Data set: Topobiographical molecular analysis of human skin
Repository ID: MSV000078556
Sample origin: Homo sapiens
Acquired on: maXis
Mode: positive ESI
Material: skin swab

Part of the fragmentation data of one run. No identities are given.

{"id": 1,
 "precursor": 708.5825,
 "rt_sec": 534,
 "peaks": [[664.4561, 0.03], [663.4526, 0.11], [495.2638, 0.07], [439.2044, 0.09], [383.1447, 0.06], [367.1448, 0.03], [366.1401, 0.22], [365.1357, 1.00], [327.0780, 0.06]]}

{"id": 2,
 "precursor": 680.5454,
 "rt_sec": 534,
 "peaks": [[665.4627, 0.07], [664.4541, 0.33], [663.4539, 0.49], [607.3887, 0.07], [496.2704, 0.04], [495.2686, 0.16], [440.2046, 0.09], [439.2051, 0.21], [385.1487, 0.04], [384.1432, 0.07], [383.1364, 0.24], [367.1407, 0.07], [366.1401, 0.36], [365.1361, 1.00], [338.1073, 0.14], [337.1045, 0.43], [327.0785, 0.15], [251.0509, 0.04]]}

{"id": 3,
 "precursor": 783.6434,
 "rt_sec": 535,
 "peaks": [[782.0956, 0.39], [781.9644, 0.06], [781.5949, 0.45], [781.0975, 0.82], [780.5936, 0.67], [775.5441, 0.06], [480.3907, 0.06], [465.3501, 0.07], [429.2840, 0.08], [366.1411, 0.30], [365.1350, 1.00], [337.0996, 0.12], [233.1732, 0.08], [231.1930, 0.09], [214.1556, 0.06], [173.1553, 0.16], [117.0914, 0.08], [115.1115, 0.08]]}

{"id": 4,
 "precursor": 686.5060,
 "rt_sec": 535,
 "peaks": [[684.5081, 0.71], [683.5317, 0.76], [682.5616, 0.89], [674.1161, 0.66], [666.4701, 1.00], [623.4839, 0.66], [406.3285, 0.58], [404.2951, 0.66], [385.1429, 0.58], [384.1389, 0.74], [369.7971, 0.66], [323.2571, 0.60], [274.2565, 0.60], [269.7251, 0.60], [267.1712, 0.68], [233.1698, 0.74], [184.8900, 0.55], [177.1306, 0.66]]}

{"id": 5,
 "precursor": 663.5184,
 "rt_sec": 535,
 "peaks": [[661.4797, 0.17], [661.2426, 0.15], [608.3942, 0.16], [607.3896, 1.00], [552.3383, 0.17], [495.2626, 0.18], [439.2068, 0.37], [384.1425, 0.18], [383.1404, 0.83], [367.1526, 0.15], [365.1425, 0.17], [327.0773, 0.66], [307.2672, 0.16], [307.1082, 0.24], [252.0528, 0.16], [251.0483, 0.29], [228.2049, 0.15], [183.0967, 0.16]]}

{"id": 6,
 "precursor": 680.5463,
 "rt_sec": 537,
 "peaks": [[665.4610, 0.07], [664.4567, 0.35], [663.4528, 0.81], [608.3996, 0.05], [607.3900, 0.10], [496.2675, 0.08], [495.2658, 0.13], [440.2086, 0.07], [439.2041, 0.24], [384.1432, 0.09], [383.1406, 0.26], [366.1396, 0.24], [365.1354, 1.00], [338.1082, 0.10], [337.1061, 0.51], [328.0812, 0.05], [327.0775, 0.15], [251.0484, 0.05]]}

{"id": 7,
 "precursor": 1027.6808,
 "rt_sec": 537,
 "peaks": [[686.4522, 0.06], [685.4364, 0.11], [664.4584, 0.06], [663.4584, 0.04], [495.2680, 0.04], [367.1427, 0.04], [366.1387, 0.31], [365.1347, 1.00]]}

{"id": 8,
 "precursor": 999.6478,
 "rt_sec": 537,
 "peaks": [[687.4454, 0.04], [686.4392, 0.07], [685.4355, 0.18], [392.9587, 0.03], [365.1339, 0.03], [339.1145, 0.05], [338.1081, 0.26], [337.1040, 1.00], [334.1826, 0.04], [191.0667, 0.03]]}

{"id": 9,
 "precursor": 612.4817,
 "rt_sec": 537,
 "peaks": [[610.9476, 0.09], [610.4503, 0.20], [609.9494, 0.55], [609.4472, 1.00], [608.9462, 0.71], [601.4379, 0.07], [600.9346, 0.13], [600.4351, 0.09], [429.2843, 0.06], [369.2615, 0.07], [273.2074, 0.05], [272.6969, 0.08], [243.1776, 0.08], [232.2003, 0.05], [231.1978, 0.13], [214.1547, 0.05], [206.1951, 0.05], [176.1424, 0.05]]}

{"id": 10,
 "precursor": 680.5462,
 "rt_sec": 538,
 "peaks": [[665.4585, 0.11], [664.4575, 0.43], [663.4536, 1.00], [608.3925, 0.05], [607.3901, 0.09], [496.2702, 0.06], [495.2639, 0.13], [440.2060, 0.07], [439.2024, 0.30], [384.1439, 0.12], [383.1406, 0.50], [367.1414, 0.05], [366.1385, 0.29], [365.1358, 0.95], [338.1085, 0.11], [337.1052, 0.56], [328.0814, 0.08], [327.0795, 0.22]]}

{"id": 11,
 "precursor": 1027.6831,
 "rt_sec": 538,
 "peaks": [[687.4456, 0.04], [686.4371, 0.05], [685.4371, 0.10], [367.1399, 0.08], [366.1389, 0.25], [365.1362, 1.00]]}

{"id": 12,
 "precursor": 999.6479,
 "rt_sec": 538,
 "peaks": [[997.7545, 0.03], [997.6937, 0.04], [931.1691, 0.03], [931.1205, 0.04], [809.6825, 0.04], [785.6056, 0.03], [688.4436, 0.05], [687.4389, 0.06], [686.4351, 0.16], [685.4403, 0.21], [663.4523, 0.03], [527.9568, 0.03], [440.2144, 0.03], [339.1137, 0.05], [338.1091, 0.26], [337.1061, 1.00], [327.0679, 0.03], [267.1159, 0.03]]}

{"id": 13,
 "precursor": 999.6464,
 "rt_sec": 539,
 "peaks": [[785.5324, 0.04], [708.1019, 0.04], [686.4391, 0.13], [685.4346, 0.19], [552.3149, 0.05], [496.2632, 0.04], [395.2156, 0.04], [357.1109, 0.04], [339.1100, 0.09], [338.1060, 0.21], [337.2493, 0.04], [337.1050, 1.00], [336.3226, 0.04], [335.1786, 0.04], [285.2527, 0.04], [275.1591, 0.04], [274.9151, 0.04], [254.9519, 0.05]]}

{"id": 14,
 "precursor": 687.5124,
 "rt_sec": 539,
 "peaks": [[685.4365, 1.00], [677.9872, 0.04], [659.4633, 0.04], [472.8507, 0.04], [444.3282, 0.05], [411.4014, 0.06], [366.3066, 0.05], [334.2002, 0.04], [330.2286, 0.05], [303.8988, 0.04], [269.7182, 0.05], [261.7071, 0.04], [209.1486, 0.05], [206.1376, 0.07], [163.1476, 0.04], [153.0912, 0.05], [139.0621, 0.04], [99.0425, 0.05]]}

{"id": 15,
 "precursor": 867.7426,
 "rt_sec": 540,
 "peaks": [[866.1248, 0.31], [865.9493, 0.24], [864.7004, 0.33], [859.1293, 0.50], [839.1074, 0.28], [619.4830, 0.23], [583.8380, 0.23], [451.2487, 0.23], [365.1374, 0.33], [362.2159, 0.24], [311.2978, 0.26], [309.2789, 0.23], [301.2185, 0.27], [176.1341, 0.29], [174.1561, 0.24], [173.1556, 1.00], [117.0920, 0.66], [115.1136, 0.28]]}

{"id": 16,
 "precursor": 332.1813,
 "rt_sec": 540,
 "peaks": [[259.1754, 0.05], [246.1967, 0.04], [205.0827, 0.05], [203.8943, 0.04], [151.0611, 0.05], [150.0611, 0.18], [149.0597, 1.00], [107.9685, 0.04], [105.0338, 0.29], [99.0761, 0.05]]}

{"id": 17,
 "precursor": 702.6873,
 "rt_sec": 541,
 "peaks": [[665.5322, 0.05], [616.4089, 0.05], [430.9235, 0.05], [397.3090, 0.05], [395.2786, 0.06], [365.1346, 1.00], [343.1531, 0.05], [310.2790, 0.05], [309.2778, 0.16], [298.7392, 0.05], [275.1689, 0.05], [270.2146, 0.05], [243.1755, 0.05], [232.1588, 0.05], [207.1321, 0.05], [173.1599, 0.05], [163.0729, 0.08], [127.1085, 0.06]]}

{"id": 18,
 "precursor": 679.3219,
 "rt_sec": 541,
 "peaks": [[665.4610, 0.03], [664.4549, 0.15], [663.4521, 0.37], [608.3917, 0.03], [607.3914, 0.04], [495.2650, 0.06], [439.2038, 0.10], [384.1444, 0.03], [383.1378, 0.16], [367.1419, 0.06], [366.1394, 0.19], [365.1359, 1.00], [338.1092, 0.13], [337.1032, 0.43], [327.0790, 0.06]]}

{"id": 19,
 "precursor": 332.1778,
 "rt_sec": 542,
 "peaks": [[253.1329, 0.04], [242.9011, 0.04], [151.1006, 0.04], [150.0656, 0.16], [149.0588, 1.00], [129.9961, 0.04], [127.9707, 0.04], [107.9687, 0.07], [106.0335, 0.05], [105.0333, 0.19]]}

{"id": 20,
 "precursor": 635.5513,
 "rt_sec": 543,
 "peaks": [[633.5901, 0.29], [633.5070, 0.30], [632.5881, 0.32], [629.9486, 0.52], [627.9824, 0.95], [627.4792, 0.76], [626.9699, 1.00], [371.2436, 0.30], [365.1333, 0.35], [349.2536, 0.35], [337.1078, 0.49], [291.2172, 0.37], [283.2596, 0.38], [233.1734, 0.38], [175.1285, 0.36], [173.1514, 0.95], [115.1084, 0.57], [115.0793, 0.33]]}

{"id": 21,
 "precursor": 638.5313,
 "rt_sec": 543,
 "peaks": [[638.5396, 0.16], [636.9915, 0.26], [636.4913, 0.54], [635.9925, 1.00], [635.4896, 0.61], [629.4445, 0.17], [627.9754, 0.16], [627.4797, 0.12], [626.9741, 0.27], [365.1389, 0.10], [338.1021, 0.11], [337.1048, 0.17], [325.1957, 0.10], [313.1989, 0.15], [233.1749, 0.14], [231.1916, 0.14], [173.1534, 0.22], [117.0922, 0.13]]}

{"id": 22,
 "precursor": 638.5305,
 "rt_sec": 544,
 "peaks": [[638.5361, 0.09], [637.0012, 0.22], [636.4902, 0.65], [635.9893, 1.00], [635.4887, 0.77], [629.9593, 0.08], [629.4521, 0.11], [627.9762, 0.18], [627.4799, 0.16], [626.9724, 0.18], [327.7617, 0.07], [269.7141, 0.08], [233.1684, 0.06], [231.1960, 0.08], [175.1331, 0.10], [173.1513, 0.22], [117.0896, 0.12], [115.1112, 0.12]]}

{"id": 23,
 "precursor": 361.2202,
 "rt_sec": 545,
 "peaks": [[165.0820, 0.06], [164.0794, 0.21], [163.0756, 1.00], [105.0336, 0.38]]}

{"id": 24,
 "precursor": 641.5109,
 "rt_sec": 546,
 "peaks": [[639.9761, 0.09], [639.4726, 0.15], [638.9697, 0.52], [638.4683, 1.00], [637.9675, 0.65], [630.4517, 0.07], [629.9542, 0.10], [629.4581, 0.06], [621.4176, 0.05], [365.1319, 0.05], [330.2438, 0.04], [301.7211, 0.05], [243.1753, 0.05], [214.1541, 0.05], [174.1586, 0.05], [173.1529, 0.05], [117.0924, 0.06], [115.1112, 0.07]]}

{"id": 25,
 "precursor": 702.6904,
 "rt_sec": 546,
 "peaks": [[700.5359, 0.05], [667.2581, 0.04], [628.9670, 0.05], [535.3792, 0.05], [505.3583, 0.06], [414.3795, 0.04], [406.3206, 0.05], [366.1478, 0.06], [365.1352, 1.00], [359.9462, 0.04], [359.2788, 0.06], [344.1563, 0.05], [343.1508, 0.05], [311.2914, 0.05], [309.2772, 0.15], [308.3030, 0.04], [307.2392, 0.04], [163.0757, 0.06]]}

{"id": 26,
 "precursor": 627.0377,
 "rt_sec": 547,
 "peaks": [[625.1406, 0.21], [624.8030, 0.39], [365.1372, 0.20], [330.2347, 0.21], [328.2611, 0.23], [327.7596, 0.39], [301.2181, 0.21], [298.7436, 0.42], [289.2349, 0.34], [270.2229, 0.36], [269.7210, 0.30], [243.1730, 0.26], [231.1947, 0.41], [214.1567, 0.24], [175.1325, 0.30], [174.1565, 0.20], [173.1542, 1.00], [115.1124, 0.43]]}

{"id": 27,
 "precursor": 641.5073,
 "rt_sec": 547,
 "peaks": [[639.9636, 0.10], [639.4690, 0.26], [638.9700, 0.48], [638.5499, 0.04], [638.4694, 1.00], [637.9662, 0.65], [636.8148, 0.05], [630.9584, 0.04], [630.4615, 0.04], [629.9518, 0.12], [427.3069, 0.03], [365.1352, 0.04], [272.6969, 0.04], [243.1771, 0.08], [214.1532, 0.07], [175.1351, 0.03], [173.1547, 0.07], [115.1117, 0.07]]}

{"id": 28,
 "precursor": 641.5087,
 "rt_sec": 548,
 "peaks": [[639.9703, 0.06], [639.4669, 0.18], [638.9706, 0.74], [638.4680, 1.00], [637.9677, 0.82], [629.9566, 0.08], [629.4521, 0.05], [365.1397, 0.03], [301.7210, 0.04], [272.1974, 0.04], [243.1804, 0.03], [214.1555, 0.04], [173.1537, 0.07], [117.0913, 0.05]]}

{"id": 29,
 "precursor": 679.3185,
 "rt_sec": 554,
 "peaks": [[366.1393, 0.24], [365.1356, 1.00], [338.1086, 0.10], [337.1044, 0.57]]}

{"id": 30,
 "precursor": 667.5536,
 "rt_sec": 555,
 "peaks": [[666.0132, 0.18], [665.5143, 0.48], [665.2758, 0.14], [665.0121, 0.60], [664.5105, 1.00], [663.5512, 0.23], [656.9937, 0.19], [656.4949, 0.27], [656.0162, 0.27], [622.4358, 0.15], [505.3528, 0.27], [429.2810, 0.14], [337.1104, 0.18], [299.7365, 0.13], [298.7461, 0.19], [285.0175, 0.14], [173.1524, 0.25], [115.1094, 0.13]]}

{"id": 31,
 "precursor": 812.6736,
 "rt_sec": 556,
 "peaks": [[811.1241, 0.20], [810.8204, 0.11], [810.6231, 0.41], [810.1909, 0.16], [810.1145, 1.00], [809.7480, 0.09], [809.6124, 0.80], [809.5543, 0.10], [365.1366, 0.35], [283.2657, 0.17], [233.1713, 0.15], [232.2014, 0.10], [175.1328, 0.14], [175.1093, 0.10], [173.1532, 0.30], [137.1369, 0.10], [117.0924, 0.13], [115.1146, 0.21]]}

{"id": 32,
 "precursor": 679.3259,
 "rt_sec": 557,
 "peaks": [[367.1371, 0.04], [366.1382, 0.21], [365.1367, 1.00], [338.1086, 0.11], [337.1056, 0.47]]}

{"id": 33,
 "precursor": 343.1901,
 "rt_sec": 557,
 "peaks": [[343.1867, 0.05], [292.2256, 0.05], [291.1560, 0.06], [240.2376, 0.05], [188.0854, 0.05], [164.0785, 0.16], [163.1375, 0.07], [163.0757, 1.00], [106.0349, 0.10], [105.0334, 0.30]]}

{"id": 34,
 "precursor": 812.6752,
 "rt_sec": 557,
 "peaks": [[811.1104, 0.34], [810.6169, 0.41], [810.5337, 0.08], [810.1176, 0.92], [809.6108, 1.00], [808.8789, 0.08], [808.6962, 0.08], [807.2130, 0.09], [804.0797, 0.08], [801.1022, 0.08], [669.4520, 0.09], [454.7698, 0.08], [366.1351, 0.13], [365.1365, 0.24], [337.1036, 0.10], [283.2617, 0.12], [173.1521, 0.15], [117.0919, 0.16]]}

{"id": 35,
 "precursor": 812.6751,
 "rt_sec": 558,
 "peaks": [[811.1124, 0.23], [810.6185, 0.62], [810.2415, 0.14], [810.1155, 0.95], [809.6115, 1.00], [808.5277, 0.07], [366.1441, 0.11], [365.1352, 0.30], [299.2536, 0.07], [283.2657, 0.09], [261.7263, 0.07], [234.1787, 0.09], [233.1831, 0.08], [175.1325, 0.07], [173.1528, 0.32], [131.1046, 0.07], [117.0908, 0.22], [115.1099, 0.09]]}

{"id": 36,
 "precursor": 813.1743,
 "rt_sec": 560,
 "peaks": [[811.6170, 0.12], [811.1193, 0.19], [810.6141, 0.58], [810.1142, 0.53], [809.6096, 0.40], [646.5425, 0.05], [501.3560, 0.05], [499.3432, 0.06], [366.1404, 0.24], [365.1353, 1.00], [283.2580, 0.06], [273.2034, 0.06], [233.1779, 0.13], [231.1945, 0.06], [175.1331, 0.07], [173.1542, 0.11], [117.0881, 0.08], [115.1093, 0.09]]}

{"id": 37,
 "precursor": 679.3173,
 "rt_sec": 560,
 "peaks": [[677.4374, 0.04], [367.1410, 0.05], [366.1386, 0.27], [365.1358, 1.00], [338.1096, 0.15], [337.1054, 0.53], [284.2657, 0.05]]}

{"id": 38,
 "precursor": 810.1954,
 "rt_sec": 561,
 "peaks": [[808.6793, 0.33], [808.5467, 0.15], [801.0935, 0.17], [797.5192, 0.13], [679.4581, 0.15], [503.3600, 0.17], [369.2554, 0.16], [365.1338, 0.97], [356.7953, 0.14], [299.2412, 0.13], [289.2339, 0.14], [283.2634, 0.34], [281.2474, 0.19], [233.1765, 0.33], [231.1943, 0.34], [175.1306, 0.18], [173.1542, 1.00], [115.1086, 0.34]]}

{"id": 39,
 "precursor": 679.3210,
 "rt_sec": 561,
 "peaks": [[367.1413, 0.05], [366.1394, 0.22], [365.1364, 1.00], [338.1093, 0.07], [337.1061, 0.46], [283.2622, 0.04]]}

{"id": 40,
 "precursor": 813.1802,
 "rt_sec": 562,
 "peaks": [[811.6377, 0.09], [811.1223, 0.25], [810.6195, 0.75], [810.1180, 1.00], [809.6164, 0.68], [801.6040, 0.10], [737.5009, 0.08], [485.3446, 0.08], [427.3043, 0.08], [371.2337, 0.08], [366.1450, 0.08], [365.1343, 0.17], [232.2033, 0.10], [231.1946, 0.11], [175.1344, 0.10], [173.1520, 0.22], [117.0886, 0.11], [115.1127, 0.27]]}

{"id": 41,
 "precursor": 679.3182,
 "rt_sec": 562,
 "peaks": [[366.1383, 0.19], [365.1358, 1.00], [338.1089, 0.11], [337.1055, 0.43], [283.2653, 0.04]]}

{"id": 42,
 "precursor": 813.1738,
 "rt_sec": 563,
 "peaks": [[811.6346, 0.12], [811.1201, 0.24], [810.6174, 0.46], [810.1138, 1.00], [809.8257, 0.05], [809.6139, 0.44], [543.3841, 0.05], [365.1386, 0.13], [337.1043, 0.06], [289.2339, 0.05], [233.1735, 0.05], [232.1983, 0.05], [231.1959, 0.05], [174.1547, 0.05], [173.1527, 0.12], [117.0892, 0.18], [115.1106, 0.16], [115.0792, 0.06]]}

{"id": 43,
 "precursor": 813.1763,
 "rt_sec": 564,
 "peaks": [[811.6347, 0.13], [811.5049, 0.08], [811.1193, 0.17], [810.6146, 0.59], [810.3696, 0.05], [810.2416, 0.05], [810.1135, 1.00], [809.6146, 0.48], [801.5967, 0.10], [429.2799, 0.05], [366.1402, 0.20], [365.1352, 0.79], [243.0932, 0.05], [233.1720, 0.11], [174.1589, 0.06], [173.1523, 0.25], [117.0937, 0.09], [115.1105, 0.12]]}

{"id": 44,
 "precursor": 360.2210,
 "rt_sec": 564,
 "peaks": [[164.0787, 0.12], [163.0757, 1.00], [105.0332, 0.30]]}

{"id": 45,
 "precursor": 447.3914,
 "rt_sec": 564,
 "peaks": [[366.1444, 0.04], [365.1328, 0.06], [362.9353, 0.04], [349.1789, 0.04], [337.0922, 0.05], [307.1899, 0.04], [242.9216, 0.05], [226.9446, 0.08], [223.1241, 0.04], [221.9792, 0.04], [203.9312, 0.04], [192.9479, 0.04], [177.0694, 0.04], [167.0355, 0.18], [150.0253, 0.15], [149.0233, 1.00], [121.0269, 0.09]]}

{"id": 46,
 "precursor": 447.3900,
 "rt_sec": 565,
 "peaks": [[365.1381, 0.09], [359.7867, 0.03], [340.2091, 0.03], [310.2041, 0.03], [308.1811, 0.05], [307.1916, 0.06], [195.1190, 0.03], [167.0335, 0.58], [165.1214, 0.03], [151.0316, 0.03], [150.0285, 0.11], [149.0232, 1.00], [141.1632, 0.06], [121.0290, 0.06]]}

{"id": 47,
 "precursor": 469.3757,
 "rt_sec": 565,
 "peaks": [[466.4175, 0.59], [450.3493, 0.46], [432.2490, 0.51], [399.2609, 0.54], [362.9956, 0.56], [362.2270, 0.68], [357.1743, 0.46], [329.1844, 0.44], [299.9451, 1.00], [284.8127, 0.46], [269.8583, 0.51], [214.9702, 0.51], [187.1021, 0.49], [185.1356, 0.46], [177.1116, 0.51], [133.0879, 0.61], [129.0998, 0.51]]}

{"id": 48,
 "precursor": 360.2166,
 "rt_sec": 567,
 "peaks": [[164.0783, 0.12], [163.0759, 1.00], [105.0334, 0.26]]}

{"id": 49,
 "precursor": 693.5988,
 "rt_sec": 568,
 "peaks": [[691.5312, 0.80], [690.6242, 0.71], [687.9882, 0.89], [687.4922, 0.63], [686.0265, 0.73], [685.5185, 0.91], [685.0170, 1.00], [666.1266, 0.54], [381.1092, 0.64], [353.0836, 0.61], [284.2726, 0.66], [270.2340, 0.50], [255.2337, 0.71], [231.2022, 0.95], [179.1335, 0.46], [175.1389, 0.48], [173.1569, 0.48], [115.1082, 0.66]]}

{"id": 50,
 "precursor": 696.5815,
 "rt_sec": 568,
 "peaks": [[695.0317, 0.20], [694.6276, 0.14], [694.5282, 0.53], [694.0323, 0.63], [693.5284, 1.00], [685.5168, 0.20], [685.0394, 0.14], [356.7873, 0.13], [309.2820, 0.13], [299.2391, 0.10], [270.2144, 0.10], [269.7226, 0.10], [255.1611, 0.11], [233.1697, 0.13], [173.1552, 0.13], [163.1118, 0.10], [117.0932, 0.13], [115.1121, 0.16]]}

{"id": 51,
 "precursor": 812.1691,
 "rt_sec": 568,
 "peaks": [[810.6146, 0.54], [810.3086, 0.04], [810.1154, 0.75], [809.6146, 1.00], [809.0269, 0.04], [545.3647, 0.04], [503.3585, 0.05], [488.3311, 0.05], [485.3493, 0.07], [463.3524, 0.05], [365.1400, 0.07], [291.2123, 0.07], [283.2631, 0.06], [233.1699, 0.05], [231.1939, 0.10], [173.1538, 0.24], [117.0907, 0.09], [115.1119, 0.13]]}

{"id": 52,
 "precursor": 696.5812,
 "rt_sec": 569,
 "peaks": [[695.0339, 0.25], [694.5344, 0.65], [694.0299, 1.00], [693.5281, 0.87], [688.4986, 0.06], [688.0165, 0.06], [686.5103, 0.09], [685.5203, 0.23], [685.0204, 0.14], [562.3920, 0.07], [421.0139, 0.06], [381.1152, 0.07], [337.1126, 0.09], [255.2269, 0.08], [233.1757, 0.08], [176.1314, 0.07], [117.0908, 0.09], [115.1105, 0.11]]}

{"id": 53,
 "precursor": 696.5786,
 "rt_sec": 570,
 "peaks": [[695.0325, 0.20], [694.5329, 0.49], [694.0322, 1.00], [693.5322, 0.99], [687.4940, 0.06], [686.0177, 0.03], [685.5196, 0.10], [685.0172, 0.05], [381.1104, 0.07], [353.0824, 0.04], [289.2359, 0.04], [231.1941, 0.05], [173.1532, 0.12], [117.0915, 0.07], [115.1116, 0.05]]}

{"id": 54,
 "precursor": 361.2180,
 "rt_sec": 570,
 "peaks": [[164.0783, 0.16], [163.0749, 1.00], [106.0368, 0.04], [105.0329, 0.25]]}

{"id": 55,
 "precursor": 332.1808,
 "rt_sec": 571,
 "peaks": [[295.2034, 0.03], [294.2170, 0.03], [151.0684, 0.04], [150.0630, 0.14], [149.0596, 1.00], [129.9889, 0.03], [114.9128, 0.04], [107.9645, 0.03], [106.0401, 0.03], [105.0333, 0.23]]}

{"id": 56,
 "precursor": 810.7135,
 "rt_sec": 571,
 "peaks": [[809.1101, 0.48], [808.6721, 0.82], [808.0898, 0.50], [802.2366, 0.48], [375.9429, 0.50], [369.2637, 0.50], [365.1393, 0.64], [327.7566, 0.50], [313.2935, 0.48], [298.7323, 0.48], [269.7181, 0.50], [233.1706, 1.00], [214.1582, 0.46], [175.1368, 0.84], [174.1607, 0.76], [173.1540, 0.70], [117.0939, 0.46], [115.0791, 0.48]]}

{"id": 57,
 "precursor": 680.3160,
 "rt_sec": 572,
 "peaks": [[367.1409, 0.07], [366.1389, 0.21], [365.1353, 1.00], [338.1087, 0.15], [337.1056, 0.69]]}

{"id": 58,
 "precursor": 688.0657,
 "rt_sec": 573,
 "peaks": [[686.5009, 0.26], [686.0208, 0.51], [685.5975, 0.17], [685.5112, 0.72], [685.0162, 1.00], [502.3985, 0.16], [425.3207, 0.16], [365.1362, 0.14], [298.7407, 0.22], [289.2367, 0.16], [269.7210, 0.52], [233.1760, 0.18], [232.2012, 0.15], [231.1954, 0.31], [174.1562, 0.15], [173.1528, 0.84], [117.0887, 0.20], [115.1122, 0.50]]}

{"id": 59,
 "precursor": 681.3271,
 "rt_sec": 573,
 "peaks": [[678.5019, 0.04], [367.1421, 0.04], [366.1376, 0.24], [365.1364, 1.00], [338.1077, 0.13], [337.1058, 0.51], [173.1533, 0.03]]}

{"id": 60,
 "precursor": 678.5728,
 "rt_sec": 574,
 "peaks": [[367.1422, 0.03], [366.1379, 0.20], [365.1365, 1.00], [338.1079, 0.13], [337.1055, 0.51]]}
